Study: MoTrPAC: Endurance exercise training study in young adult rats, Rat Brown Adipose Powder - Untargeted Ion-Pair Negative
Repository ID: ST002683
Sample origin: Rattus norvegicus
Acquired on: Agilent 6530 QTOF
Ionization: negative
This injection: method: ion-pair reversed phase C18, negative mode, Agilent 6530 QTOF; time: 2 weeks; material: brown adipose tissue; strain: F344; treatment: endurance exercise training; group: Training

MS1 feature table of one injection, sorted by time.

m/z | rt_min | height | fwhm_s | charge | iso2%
492.951 | 0.15 | 3.4e3 | 9 | - | -
656.949 | 0.25 | 2.1e3 | 30 | - | -
700.926 | 0.37 | 2.1e3 | 10 | - | -
358.966 | 0.40 | 2.5e3 | 5 | - | -
412.933 | 0.40 | 2.3e3 | 32 | - | -
492.948 | 0.42 | 3.0e3 | 37 | - | -
514.952 | 0.45 | 2.1e3 | 33 | - | -
382.015 | 0.48 | 2.2e3 | 7 | - | -
452.914 | 0.50 | 3.3e3 | 40 | - | -
616.931 | 0.55 | 3.0e3 | 21 | - | -
382.982 | 0.67 | 2.3e3 | 18 | - | -
545.012 | 0.67 | 2.1e3 | 20 | - | -
358.963 | 0.70 | 2.3e3 | 31 | - | -
370.917 | 0.73 | 2.9e3 | 36 | - | -
100.934 | 0.78 | 2.4e3 | 29 | - | -
536.919 | 0.80 | 2.9e3 | 12 | - | -
1037.931 | 0.82 | 2.8e3 | 33 | - | -
552.885 | 0.82 | 2.7e3 | 13 | - | -
554.883 | 0.82 | 2.6e3 | 26 | - | -
442.970 | 0.82 | 2.4e3 | 31 | - | -
258.992 | 0.82 | 2.3e3 | 32 | - | -
368.920 | 0.83 | 3.6e3 | 22 | - | -
616.920 | 0.83 | 3.4e3 | 6 | - | -
600.951 | 0.87 | 2.4e3 | 41 | - | -
618.916 | 0.88 | 2.0e3 | 12 | - | -
132.924 | 0.90 | 2.1e3 | 22 | - | -
130.945 | 0.92 | 3.1e3 | 25 | - | -
254.965 | 0.92 | 2.2e3 | 18 | - | -
656.953 | 0.92 | 2.2e3 | 7 | - | -
216.854 | 0.95 | 4.9e3 | 16 | - | -
458.971 | 0.98 | 6.6e3 | 4 | - | -
519.976 | 1.00 | 6.2e3 | 9 | - | -
816.981 | 1.03 | 1.0e4 | 6 | - | -
731.038 | 1.03 | 9.4e3 | 4 | - | -
842.976 | 1.03 | 5.2e3 | 6 | - | -
322.997 | 1.15 | 7.9e3 | 4 | - | -
623.138 | 1.15 | 7.5e3 | 4 | - | -
168.078 | 1.15 | 7.4e3 | 4 | - | -
1122.919 | 1.15 | 6.0e3 | 5 | - | -
329.085 | 1.15 | 4.2e3 | 5 | - | -
195.125 | 1.15 | 3.6e3 | 4 | - | -
405.000 | 1.17 | 8.8e3 | 4 | - | -
236.065 | 1.17 | 7.5e3 | 4 | - | -
116.929 | 1.20 | 5.9e3 | 4 | - | -
239.078 | 1.22 | 8.0e3 | 3 | - | -
74.025 | 1.22 | 6.1e3 | 3 | - | -
268.104 | 1.22 | 3.0e3 | 4 | - | -
214.049 | 1.23 | 9.6e3 | 8 | - | -
242.080 | 1.23 | 8.6e3 | 4 | - | -
286.978 | 1.23 | 7.2e3 | 3 | - | -
358.093 | 1.25 | 3.6e3 | 4 | - | -
459.140 | 1.25 | 3.1e3 | 3 | - | -
589.092 | 1.27 | 9.2e3 | 4 | - | -
1187.635 | 1.27 | 7.8e3 | 3 | - | -
1124.629 | 1.27 | 6.2e3 | 4 | - | -
521.033 | 1.27 | 3.7e3 | 4 | - | -
394.104 | 1.27 | 2.5e3 | 7 | - | -
299.104 | 1.28 | 5.7e3 | 4 | - | -
278.982 | 1.28 | 2.7e3 | 6 | - | -
339.064 | 1.28 | 2.6e3 | 7 | - | -
432.129 | 1.28 | 2.1e3 | 5 | - | -
111.947 | 1.30 | 7.4e3 | 7 | - | -
304.071 | 1.30 | 5.4e3 | 7 | - | -
81.954 | 1.30 | 3.7e3 | 6 | - | -
468.140 | 1.30 | 3.7e3 | 4 | - | -
325.125 | 1.32 | 1.0e4 | 10 | 1 | -
174.089 | 1.32 | 9.1e3 | 5 | - | -
643.244 | 1.32 | 6.9e3 | 4 | - | -
466.124 | 1.32 | 6.7e3 | 5 | - | -
286.061 | 1.32 | 5.6e3 | 6 | - | -
298.115 | 1.32 | 4.1e3 | 9 | - | -
366.109 | 1.33 | 8.4e3 | 4 | - | -
911.429 | 1.33 | 7.6e3 | 4 | - | -
291.044 | 1.33 | 4.2e3 | 5 | - | -
1073.394 | 1.33 | 3.5e3 | 4 | - | -
157.037 | 1.33 | 3.0e3 | 5 | - | -
1079.451 | 1.33 | 2.7e3 | 4 | - | -
539.197 | 1.33 | 2.3e3 | 4 | - | -
397.118 | 1.35 | 9.5e3 | 4 | - | -
1045.010 | 1.35 | 8.1e3 | 6 | 1 | -
166.030 | 1.35 | 7.6e3 | 5 | - | -
427.127 | 1.35 | 5.3e3 | 4 | - | -
714.277 | 1.35 | 3.9e3 | 4 | - | -
277.059 | 1.35 | 3.7e3 | 8 | - | -
634.233 | 1.35 | 3.4e3 | 4 | - | -
189.088 | 1.35 | 2.7e3 | 5 | - | -
670.268 | 1.35 | 2.6e3 | 4 | - | -
359.153 | 1.37 | 9.6e3 | 4 | - | -
410.148 | 1.37 | 8.3e3 | 3 | 1 | -
347.113 | 1.37 | 4.8e3 | 5 | - | -
114.057 | 1.37 | 4.6e3 | 4 | - | -
472.179 | 1.37 | 4.1e3 | 5 | - | -
486.228 | 1.37 | 3.6e3 | 4 | - | -
796.285 | 1.37 | 3.5e3 | 4 | 1 | -
393.088 | 1.37 | 3.2e3 | 4 | - | -
409.152 | 1.37 | 2.4e3 | 6 | - | -
480.179 | 1.37 | 2.1e3 | 4 | - | -
59.015 | 1.38 | 1.0e4 | 40 | - | -
353.097 | 1.38 | 9.6e3 | 5 | - | -
271.106 | 1.38 | 8.9e3 | 6 | - | -
98.008 | 1.38 | 4.0e3 | 4 | - | -
288.053 | 1.38 | 3.2e3 | 8 | - | -
139.985 | 1.38 | 2.5e3 | 5 | - | -
341.112 | 1.38 | 2.3e3 | 4 | - | -
665.216 | 1.38 | 2.3e3 | 4 | - | -
437.076 | 1.38 | 2.1e3 | 5 | - | -
368.158 | 1.40 | 6.9e3 | 6 | - | -
303.132 | 1.40 | 6.6e3 | 5 | - | -
541.202 | 1.40 | 4.8e3 | 6 | - | -
304.078 | 1.40 | 4.1e3 | 4 | - | -
438.176 | 1.40 | 4.0e3 | 4 | - | -
212.066 | 1.40 | 3.7e3 | 8 | - | -
222.099 | 1.40 | 3.6e3 | 5 | - | -
354.143 | 1.40 | 3.6e3 | 8 | 1 | -
323.079 | 1.42 | 9.2e3 | 7 | - | -
168.044 | 1.42 | 9.0e3 | 15 | - | -
269.123 | 1.42 | 8.8e3 | 6 | - | -
396.129 | 1.42 | 7.3e3 | 4 | - | -
293.063 | 1.42 | 6.6e3 | 4 | - | -
369.101 | 1.42 | 6.6e3 | 4 | - | -
417.130 | 1.42 | 5.6e3 | 6 | - | -
267.111 | 1.42 | 5.0e3 | 5 | - | -
103.041 | 1.42 | 4.2e3 | 5 | - | -
346.057 | 1.42 | 4.1e3 | 15 | - | -
281.031 | 1.42 | 3.9e3 | 16 | - | -
401.169 | 1.42 | 3.6e3 | 6 | - | -
402.168 | 1.42 | 3.5e3 | 5 | - | -
307.074 | 1.42 | 3.5e3 | 6 | - | -
982.993 | 1.42 | 3.2e3 | 20 | - | -
416.148 | 1.42 | 3.1e3 | 4 | - | -
448.095 | 1.42 | 3.0e3 | 5 | - | -
354.107 | 1.42 | 2.8e3 | 8 | - | -
205.036 | 1.42 | 2.5e3 | 14 | - | -
320.075 | 1.42 | 2.4e3 | 18 | - | -
435.173 | 1.42 | 2.4e3 | 5 | - | -
304.154 | 1.42 | 2.4e3 | 8 | - | -
637.214 | 1.42 | 2.1e3 | 7 | - | -
112.989 | 1.43 | 7.3e3 | 8 | - | -
121.089 | 1.43 | 7.1e3 | 6 | - | -
299.138 | 1.43 | 6.9e3 | 11 | - | -
99.009 | 1.43 | 5.9e3 | 10 | - | -
129.020 | 1.43 | 5.8e3 | 11 | - | -
142.999 | 1.43 | 5.3e3 | 13 | - | -
406.150 | 1.43 | 5.1e3 | 4 | - | -
412.119 | 1.43 | 3.9e3 | 8 | - | -
388.176 | 1.43 | 3.5e3 | 7 | - | -
260.149 | 1.43 | 3.0e3 | 8 | - | -
617.151 | 1.43 | 2.7e3 | 6 | - | -
145.014 | 1.43 | 2.6e3 | 12 | - | -
57.036 | 1.43 | 2.5e3 | 10 | - | -
279.074 | 1.45 | 9.1e3 | 10 | 1 | -
356.065 | 1.45 | 6.2e3 | 11 | 1 | -
349.092 | 1.45 | 5.6e3 | 7 | - | -
413.127 | 1.45 | 4.6e3 | 12 | - | -
111.009 | 1.45 | 3.9e3 | 6 | - | -
243.063 | 1.45 | 3.9e3 | 8 | - | -
611.144 | 1.45 | 3.4e3 | 7 | - | -
89.025 | 1.45 | 3.3e3 | 7 | - | -
295.049 | 1.45 | 2.5e3 | 4 | - | -
488.150 | 1.45 | 2.5e3 | 6 | - | -
289.072 | 1.45 | 2.4e3 | 8 | - | -
198.075 | 1.46 | 1.0e4 | 11 | - | -
296.135 | 1.46 | 8.3e3 | 10 | 1 | -
331.119 | 1.46 | 6.2e3 | 9 | - | -
225.100 | 1.46 | 3.9e3 | 19 | - | -
343.163 | 1.46 | 3.6e3 | 8 | - | -
214.181 | 1.46 | 3.4e3 | 10 | - | -
263.069 | 1.46 | 2.9e3 | 9 | - | -
513.097 | 1.46 | 2.7e3 | 6 | - | -
345.110 | 1.46 | 2.6e3 | 9 | - | -
336.136 | 1.46 | 2.5e3 | 5 | - | -
494.120 | 1.46 | 2.3e3 | 8 | - | -
274.061 | 1.48 | 9.9e3 | 10 | 1 | -
292.034 | 1.48 | 4.7e3 | 11 | - | -
431.142 | 1.48 | 3.3e3 | 11 | - | -
431.095 | 1.48 | 3.3e3 | 8 | - | -
355.060 | 1.48 | 3.2e3 | 11 | - | -
313.011 | 1.48 | 2.3e3 | 12 | - | -
444.083 | 1.48 | 2.2e3 | 8 | - | -
374.037 | 1.50 | 4.9e3 | 10 | - | -
458.042 | 1.50 | 2.5e3 | 12 | - | -
361.077 | 1.51 | 3.4e3 | 10 | - | -
459.042 | 1.51 | 2.2e3 | 8 | - | -
232.013 | 1.53 | 3.0e3 | 12 | - | -
377.043 | 1.53 | 3.0e3 | 12 | 1 | -
294.030 | 1.53 | 2.6e3 | 15 | - | -
456.040 | 1.55 | 3.7e3 | 10 | - | -
477.019 | 1.55 | 2.2e3 | 13 | - | -
314.028 | 1.56 | 3.9e3 | 13 | - | -
486.079 | 1.56 | 2.7e3 | 14 | - | -
605.115 | 1.56 | 2.0e3 | 14 | - | -
627.094 | 1.58 | 2.1e3 | 10 | - | -
255.953 | 1.60 | 3.6e3 | 10 | - | -
461.003 | 1.60 | 2.1e3 | 7 | - | -
303.013 | 1.61 | 9.0e3 | 11 | - | -
422.972 | 1.61 | 2.4e3 | 6 | - | -
237.986 | 1.61 | 2.3e3 | 14 | - | -
466.011 | 1.61 | 2.3e3 | 10 | - | -
274.021 | 1.61 | 2.3e3 | 9 | - | -
379.000 | 1.63 | 4.4e3 | 6 | 1 | -
